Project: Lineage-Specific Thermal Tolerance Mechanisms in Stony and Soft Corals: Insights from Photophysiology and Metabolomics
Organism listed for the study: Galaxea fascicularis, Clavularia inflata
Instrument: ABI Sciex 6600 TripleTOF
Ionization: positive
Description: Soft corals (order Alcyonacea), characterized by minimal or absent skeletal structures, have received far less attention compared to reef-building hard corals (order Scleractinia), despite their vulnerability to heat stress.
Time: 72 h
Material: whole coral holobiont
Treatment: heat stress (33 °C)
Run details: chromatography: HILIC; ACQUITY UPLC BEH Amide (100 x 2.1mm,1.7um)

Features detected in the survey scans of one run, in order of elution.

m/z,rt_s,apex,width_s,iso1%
742.600,151,6.4e6,7,52
372.384,151,4.7e6,2,-
860.600,151,3.8e6,7,49
850.594,151,3.7e6,6,59
814.557,151,3.1e6,3,46
735.632,151,2.9e6,8,-
446.326,151,2.8e6,8,-
92.068,151,2.0e6,5,-
78.511,151,1.5e6,5,-
77.065,151,1.3e6,3,-
76.730,151,9.5e5,3,-
750.567,152,9.3e6,5,46
910.640,152,6.3e6,4,70
740.583,152,4.6e6,5,51
607.183,152,4.2e6,10,61
736.644,152,4.2e6,7,53
389.145,152,3.8e6,6,-
76.954,152,2.6e6,5,-
223.108,152,2.6e6,11,-
78.063,152,2.5e6,7,-
772.549,152,2.3e6,3,-
992.592,152,2.1e6,8,-
518.420,152,1.8e6,4,-
824.579,152,1.7e6,8,-
720.519,152,1.7e6,7,-
309.242,152,1.5e6,7,-
79.621,152,1.4e6,5,-
814.594,152,1.2e7,6,59
72.730,152,4.8e6,4,-
724.644,152,4.7e6,10,47
722.535,152,4.6e6,5,49
738.569,152,4.4e6,3,49
784.545,152,3.7e6,5,57
71.172,152,3.6e6,8,-
77.178,152,2.1e6,7,-
141.139,152,2.0e6,3,-
154.061,152,1.7e6,84,-
78.959,152,1.3e6,7,-
302.305,153,9.4e6,3,-
754.597,153,7.6e6,7,-
75.844,153,7.1e6,4,-
380.279,153,3.7e6,6,-
75.396,153,3.4e6,4,-
691.260,153,3.3e6,3,-
748.550,153,3.0e6,4,-
812.577,153,2.9e6,5,61
840.650,153,2.8e6,7,61
73.839,153,2.8e6,5,-
72.841,153,2.5e6,5,-
73.951,153,1.2e6,3,-
724.550,154,6.8e6,5,49
142.097,154,5.9e6,5,-
74.063,154,4.8e6,7,-
115.123,154,4.8e6,3,-
72.506,154,4.2e6,3,-
75.621,154,3.3e6,5,-
77.402,154,2.6e6,5,-
894.703,154,2.5e6,4,-
74.175,154,1.8e6,5,-
75.508,154,1.7e6,4,-
75.732,154,1.6e6,5,-
710.534,154,9.8e6,3,50
74.287,154,9.0e6,6,-
708.519,154,7.4e6,3,50
98.975,154,4.2e6,13,-
74.399,154,4.0e6,6,-
75.956,154,3.5e6,5,-
798.563,154,3.4e6,4,-
646.505,154,3.0e6,9,-
77.513,154,1.3e6,4,-
189.113,154,1.3e6,13,-
206.077,154,1.3e6,10,-
782.532,154,1.1e6,3,-
230.140,154,1.1e6,7,-
686.535,155,8.8e6,6,53
696.520,155,8.8e6,4,43
660.521,155,5.8e6,7,38
158.012,155,4.5e6,12,-
102.128,155,3.9e6,3,-
72.282,155,2.9e6,5,-
70.724,155,2.1e6,6,-
737.575,155,1.8e6,24,-
125.025,155,1.6e6,9,-
72.393,155,1.4e6,3,-
97.991,155,1.2e6,11,-
142.035,156,1.3e7,14,14
684.520,156,1.1e7,4,43
70.949,156,5.5e6,4,-
634.504,156,5.1e6,5,35
206.046,156,5.0e6,5,-
774.625,156,4.9e6,13,-
694.504,156,2.1e6,3,-
200.093,156,2.0e6,19,-
299.163,156,2.0e6,3,-
114.091,156,1.6e6,26,-
799.632,156,1.2e6,7,-
181.028,156,1.2e7,13,12
183.061,156,9.2e6,13,-
218.046,156,6.7e6,4,-
72.841,156,6.6e6,4,-
